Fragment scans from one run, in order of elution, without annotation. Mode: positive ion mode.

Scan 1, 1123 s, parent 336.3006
84.089 <8%>
109.992 <3%>
111.975 <6%>
126.974 <12%>
127.845 <7%>
135.907 <6%>
154.094 <3%>
180.208 <5%>
211.941 <3%>
214.269 <6%>
219.216 <2%>
220.272 <8%>
222.114 <8%>
224.126 <4%>
236.047 <5%>
238.117 <4%>
239.041 <2%>
242.260 <4%>
249.161 <15%>
252.255 <8%>
259.307 <14%>
263.254 <8%>
266.175 <7%>
269.022 <4%>
275.245 <6%>
277.171 <4%>
280.327 <10%>
291.298 <15%>
294.339 <25%>
295.316 <9%>
301.331 <12%>
305.257 <8%>
318.338 <93%>
319.335 <100%>
320.369 <5%>
325.193 <17%>

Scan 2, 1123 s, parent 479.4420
95.865 <3%>
125.000 <26%>
163.015 <32%>
164.019 <12%>
181.025 <15%>
184.073 <10%>
224.258 <3%>
240.242 <5%>
284.270 <4%>
318.162 <8%>
338.088 <3%>
419.255 <22%>
420.259 <100%>
421.261 <9%>

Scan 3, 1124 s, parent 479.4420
250.166 <48%>
251.139 <100%>
252.168 <73%>
366.352 <5%>
395.163 <3%>
405.416 <4%>
417.511 <3%>
418.727 <2%>
419.439 <16%>
420.350 <45%>
421.342 <7%>
433.937 <3%>
443.417 <3%>
444.460 <3%>
461.349 <21%>
462.403 <5%>
463.372 <2%>

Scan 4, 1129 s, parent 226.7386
95.105 <2%>
128.135 <3%>
135.038 <3%>
139.144 <3%>
142.065 <4%>
149.133 <3%>
156.203 <4%>
167.187 <3%>
170.127 <3%>
191.122 <39%>
192.187 <4%>
209.087 <100%>
210.146 <19%>

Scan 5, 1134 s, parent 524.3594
184.073 <100%>
185.077 <23%>
186.078 <16%>
273.180 <4%>
274.183 <4%>
506.350 <3%>
524.367 <2%>

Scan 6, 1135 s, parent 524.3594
184.029 <100%>
185.015 <26%>
186.076 <20%>
273.211 <7%>
274.255 <8%>
339.343 <2%>
504.500 <4%>
506.414 <91%>
507.343 <3%>

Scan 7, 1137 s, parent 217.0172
55.060 <4%>
81.084 <3%>
107.087 <8%>
111.045 <7%>
113.100 <3%>
114.056 <8%>
118.966 <5%>
121.152 <16%>
134.836 <5%>
143.044 <2%>
144.154 <3%>
147.156 <23%>
155.051 <59%>
157.097 <47%>
159.189 <9%>
161.120 <19%>
173.131 <100%>
174.114 <4%>
175.166 <20%>
176.103 <3%>
189.209 <5%>
199.040 <86%>
199.955 <6%>

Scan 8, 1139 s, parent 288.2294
88.043 <14%>
105.983 <100%>
109.041 <3%>
124.150 <3%>
149.162 <9%>
163.189 <2%>
174.144 <2%>
177.061 <3%>
178.198 <4%>
187.054 <5%>
191.220 <6%>
202.019 <3%>
207.148 <3%>
217.252 <2%>
219.127 <17%>
225.078 <3%>
227.188 <19%>
228.097 <4%>
247.158 <3%>
253.237 <3%>
257.132 <4%>
270.231 <31%>
271.175 <35%>

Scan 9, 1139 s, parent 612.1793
133.985 <3%>
149.045 <12%>
204.142 <3%>
221.084 <29%>
222.085 <6%>
223.080 <12%>
228.822 <3%>
232.975 <3%>
233.027 <3%>
239.095 <9%>
241.091 <5%>
257.297 <3%>
267.002 <5%>
281.051 <12%>
282.053 <5%>
283.049 <9%>
285.010 <7%>
286.011 <5%>
287.005 <6%>
299.062 <9%>
301.061 <6%>
355.070 <61%>
356.070 <41%>
357.067 <100%>
401.974 <3%>
402.985 <10%>
415.037 <4%>
416.037 <4%>
417.035 <15%>
420.983 <3%>
488.879 <3%>
491.051 <4%>
491.780 <3%>
562.772 <4%>

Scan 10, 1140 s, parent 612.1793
221.100 <2%>
222.260 <3%>
223.042 <4%>
281.052 <7%>
283.039 <5%>
355.039 <67%>
356.024 <38%>
357.095 <100%>
358.116 <3%>
371.150 <2%>
373.122 <5%>
552.397 <4%>
553.463 <4%>
567.656 <3%>
577.594 <3%>
579.070 <12%>
593.710 <3%>
594.516 <7%>
595.330 <10%>

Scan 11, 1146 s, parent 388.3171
123.087 <2%>
124.088 <4%>
152.849 <3%>
158.027 <3%>
164.066 <3%>
167.123 <4%>
177.177 <4%>
202.121 <3%>
225.250 <3%>
233.221 <6%>
262.249 <4%>
264.197 <9%>
265.192 <8%>
267.041 <2%>
268.105 <4%>
290.230 <3%>
291.262 <5%>
304.000 <4%>
304.688 <5%>
307.333 <4%>
316.208 <3%>
325.324 <11%>
328.227 <14%>
343.273 <18%>
346.229 <5%>
347.279 <9%>
352.436 <3%>
353.228 <5%>
355.262 <2%>
356.266 <3%>
360.334 <2%>
361.433 <2%>
370.387 <46%>
371.344 <100%>
372.263 <3%>
379.300 <7%>

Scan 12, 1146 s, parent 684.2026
147.066 <7%>
149.045 <26%>
167.055 <3%>
207.032 <8%>
221.084 <50%>
223.063 <7%>
225.043 <31%>
239.095 <14%>
266.999 <8%>
281.051 <20%>
285.010 <17%>
295.102 <4%>
299.061 <11%>
341.018 <100%>
355.070 <68%>
359.029 <81%>
400.984 <14%>
415.037 <2%>
418.994 <5%>
429.088 <39%>
475.005 <8%>
485.261 <4%>

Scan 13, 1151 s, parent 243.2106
95.114 <6%>
97.006 <3%>
105.053 <4%>
107.006 <3%>
109.088 <8%>
118.998 <7%>
120.973 <19%>
123.099 <4%>
131.070 <28%>
133.033 <19%>
135.076 <15%>
145.003 <28%>
147.098 <38%>
148.091 <3%>
149.142 <11%>
159.073 <50%>
161.020 <48%>
163.134 <5%>
173.093 <89%>
174.110 <3%>
175.068 <12%>
177.208 <2%>
183.123 <2%>
187.081 <100%>
188.189 <2%>
197.191 <4%>
198.169 <2%>
201.119 <37%>
202.044 <4%>
208.226 <3%>
215.161 <33%>
225.022 <9%>
226.159 <16%>

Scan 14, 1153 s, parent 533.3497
195.064 <8%>
226.978 <12%>
277.347 <13%>
291.213 <7%>
313.183 <40%>
346.317 <9%>
375.320 <15%>
392.480 <41%>
401.468 <11%>
403.269 <13%>
415.285 <11%>
416.396 <10%>
419.270 <9%>
421.315 <6%>
431.193 <14%>
432.354 <15%>
433.244 <10%>
445.382 <15%>
449.180 <10%>
451.347 <11%>
453.410 <6%>
456.722 <7%>
470.283 <9%>
473.402 <29%>
474.427 <11%>
475.411 <24%>
487.571 <23%>
488.522 <48%>
497.528 <14%>
498.487 <6%>
499.579 <11%>
506.408 <10%>
515.447 <100%>
516.410 <28%>
522.491 <29%>
524.905 <13%>

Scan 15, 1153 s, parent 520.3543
104.107 <13%>
105.111 <3%>
128.954 <3%>
146.982 <3%>
164.930 <2%>
184.075 <4%>
307.110 <19%>
363.172 <100%>
419.234 <23%>
437.207 <4%>
460.253 <7%>
461.254 <32%>
475.296 <3%>

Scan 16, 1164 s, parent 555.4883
252.996 <8%>
260.999 <10%>
273.164 <8%>
278.194 <33%>
295.203 <21%>
297.273 <10%>
300.683 <8%>
307.052 <13%>
317.275 <11%>
321.377 <10%>
327.260 <54%>
361.355 <17%>
387.199 <8%>
397.353 <15%>
415.126 <9%>
459.354 <9%>
467.394 <14%>
470.211 <15%>
471.040 <15%>
481.538 <20%>
492.305 <29%>
495.190 <23%>
497.564 <44%>
498.281 <59%>
499.910 <11%>
510.817 <18%>
512.438 <17%>
520.328 <14%>
525.399 <18%>
528.502 <14%>
533.653 <10%>
537.451 <100%>
538.478 <60%>
539.496 <25%>
546.944 <42%>
547.848 <14%>

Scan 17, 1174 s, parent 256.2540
150.087 <2%>
219.223 <8%>
220.244 <6%>
221.228 <50%>
238.268 <14%>
239.249 <100%>

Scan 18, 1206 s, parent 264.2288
80.876 <5%>
82.878 <3%>
101.135 <6%>
109.079 <11%>
110.087 <10%>
124.129 <9%>
125.083 <5%>
135.048 <12%>
137.145 <5%>
151.088 <5%>
152.150 <7%>
161.063 <4%>
162.082 <12%>
163.121 <5%>
164.130 <3%>
172.223 <22%>
175.188 <7%>
175.986 <3%>
177.126 <9%>
178.091 <3%>
180.120 <19%>
190.154 <18%>
194.193 <21%>
204.198 <6%>
206.218 <9%>
209.268 <5%>
216.235 <6%>
229.072 <15%>
235.214 <3%>
236.246 <4%>
242.775 <14%>
246.203 <100%>
247.181 <62%>
248.095 <6%>
251.054 <9%>
255.131 <8%>

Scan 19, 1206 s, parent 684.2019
147.066 <5%>
149.045 <19%>
167.055 <2%>
207.033 <7%>
221.084 <46%>
223.063 <7%>
225.043 <23%>
239.095 <17%>
266.998 <5%>
281.051 <17%>
285.009 <13%>
295.103 <7%>
299.061 <12%>
341.017 <100%>
355.070 <92%>
359.028 <77%>
400.985 <15%>
415.036 <4%>
418.992 <5%>
429.088 <93%>
475.003 <10%>
489.055 <5%>

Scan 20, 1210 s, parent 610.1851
149.045 <7%>
221.084 <21%>
239.095 <6%>
266.999 <4%>
281.051 <14%>
285.009 <8%>
299.062 <10%>
355.070 <100%>
400.984 <9%>
415.037 <10%>
418.995 <2%>
489.055 <4%>

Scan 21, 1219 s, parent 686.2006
128.954 <9%>
147.066 <12%>
149.045 <39%>
171.004 <6%>
214.865 <7%>
221.084 <59%>
222.085 <10%>
223.079 <12%>
225.044 <31%>
226.042 <8%>
226.878 <6%>
227.039 <9%>
239.095 <22%>
266.999 <10%>
281.051 <20%>
282.052 <7%>
283.050 <8%>
301.053 <7%>
341.018 <75%>
342.018 <45%>
343.015 <80%>
355.070 <62%>
356.070 <37%>
357.067 <78%>
359.027 <66%>
360.029 <42%>
361.025 <56%>
400.979 <7%>
402.984 <17%>
429.088 <56%>
430.088 <33%>
431.088 <100%>
435.769 <6%>
477.000 <10%>
491.061 <9%>
524.271 <24%>

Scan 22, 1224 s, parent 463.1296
128.980 <7%>
141.008 <4%>
183.902 <8%>
197.019 <6%>
209.255 <4%>
235.080 <5%>
237.239 <4%>
255.129 <4%>
266.235 <5%>
267.159 <3%>
281.288 <6%>
305.844 <4%>
308.372 <8%>
335.281 <8%>
349.394 <5%>
376.280 <6%>
378.036 <5%>
382.251 <3%>
389.014 <3%>
400.381 <5%>
403.463 <12%>
404.333 <4%>
405.287 <7%>
411.330 <3%>
418.313 <5%>
419.056 <9%>
420.451 <23%>
421.309 <3%>
422.254 <3%>
424.970 <4%>
427.471 <12%>
435.457 <6%>
444.335 <19%>
445.451 <100%>
446.268 <69%>
454.470 <5%>

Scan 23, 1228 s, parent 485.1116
111.086 <2%>
132.963 <37%>
146.997 <6%>
151.007 <2%>
169.137 <9%>
171.154 <4%>
187.078 <4%>
242.217 <66%>
243.188 <100%>
244.197 <36%>
285.135 <2%>
333.340 <7%>
335.285 <6%>
351.183 <18%>
353.243 <3%>
359.316 <5%>
367.356 <2%>
410.977 <3%>
421.663 <4%>
439.486 <4%>
440.267 <3%>
441.291 <3%>
466.430 <9%>
467.477 <11%>
468.401 <5%>
476.571 <2%>

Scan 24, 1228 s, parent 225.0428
105.033 <37%>
131.942 <9%>
147.045 <12%>
166.957 <57%>
180.054 <8%>
182.153 <12%>
190.209 <10%>
197.097 <19%>
207.147 <12%>
207.186 <11%>
209.029 <100%>
211.007 <21%>

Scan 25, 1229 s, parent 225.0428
83.056 <2%>
95.126 <4%>
97.070 <3%>
110.934 <3%>
123.058 <4%>
124.090 <3%>
125.122 <7%>
127.013 <5%>
137.093 <3%>
147.145 <2%>
149.157 <8%>
151.133 <8%>
153.158 <4%>
161.055 <8%>
163.944 <5%>
165.042 <15%>
167.030 <3%>
169.056 <5%>
181.124 <2%>
182.196 <3%>
182.992 <5%>
189.153 <13%>
193.116 <4%>
197.118 <6%>
207.161 <100%>
208.164 <5%>
209.069 <63%>
210.024 <5%>
210.992 <16%>

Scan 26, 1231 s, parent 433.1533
215.144 <9%>
223.038 <6%>
245.003 <6%>
271.213 <9%>
279.144 <23%>
321.037 <25%>
335.212 <75%>
377.160 <100%>

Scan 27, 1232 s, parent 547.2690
164.805 <7%>
220.991 <13%>
233.216 <4%>
269.129 <4%>
292.186 <4%>
293.216 <11%>
309.192 <4%>
325.271 <5%>
359.370 <6%>
407.372 <4%>
441.468 <10%>
444.419 <9%>
459.427 <18%>
462.138 <22%>
462.937 <7%>
465.448 <4%>
467.068 <4%>
471.256 <7%>
475.349 <4%>
475.987 <4%>
479.106 <6%>
484.404 <10%>
485.652 <5%>
487.309 <15%>
488.196 <9%>
489.407 <10%>
490.505 <11%>
491.261 <100%>
501.406 <4%>
503.429 <6%>
506.551 <15%>
511.855 <9%>
525.006 <7%>
529.355 <91%>
530.457 <37%>
539.171 <9%>

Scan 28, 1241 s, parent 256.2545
219.186 <8%>
220.225 <3%>
221.210 <45%>
238.254 <7%>
239.232 <100%>

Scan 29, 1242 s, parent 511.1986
104.107 <5%>
184.073 <15%>
455.136 <100%>
511.198 <50%>

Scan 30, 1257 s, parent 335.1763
81.033 <4%>
95.021 <3%>
109.036 <5%>
111.084 <4%>
123.043 <6%>
132.978 <3%>
155.079 <4%>
164.058 <3%>
181.146 <5%>
181.983 <4%>
189.102 <8%>
193.138 <9%>
195.083 <12%>
197.101 <3%>
201.066 <4%>
205.048 <6%>
209.202 <3%>
213.158 <6%>
215.178 <9%>
223.016 <18%>
225.223 <3%>
237.293 <10%>
243.110 <36%>
251.246 <10%>
263.206 <3%>
265.286 <7%>
271.241 <21%>
277.157 <14%>
279.045 <100%>
281.214 <7%>
289.230 <7%>
291.349 <8%>
293.163 <7%>
299.373 <11%>
317.222 <75%>
318.284 <7%>

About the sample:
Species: Homo sapiens
Mass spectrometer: LTQ Orbitrap Velos
Method: lipidomics, positive mode
Treatment: MERS-CoV expressing RFP infection
Material: Calu-3 2B4 cells
Time: 3 hours
Study: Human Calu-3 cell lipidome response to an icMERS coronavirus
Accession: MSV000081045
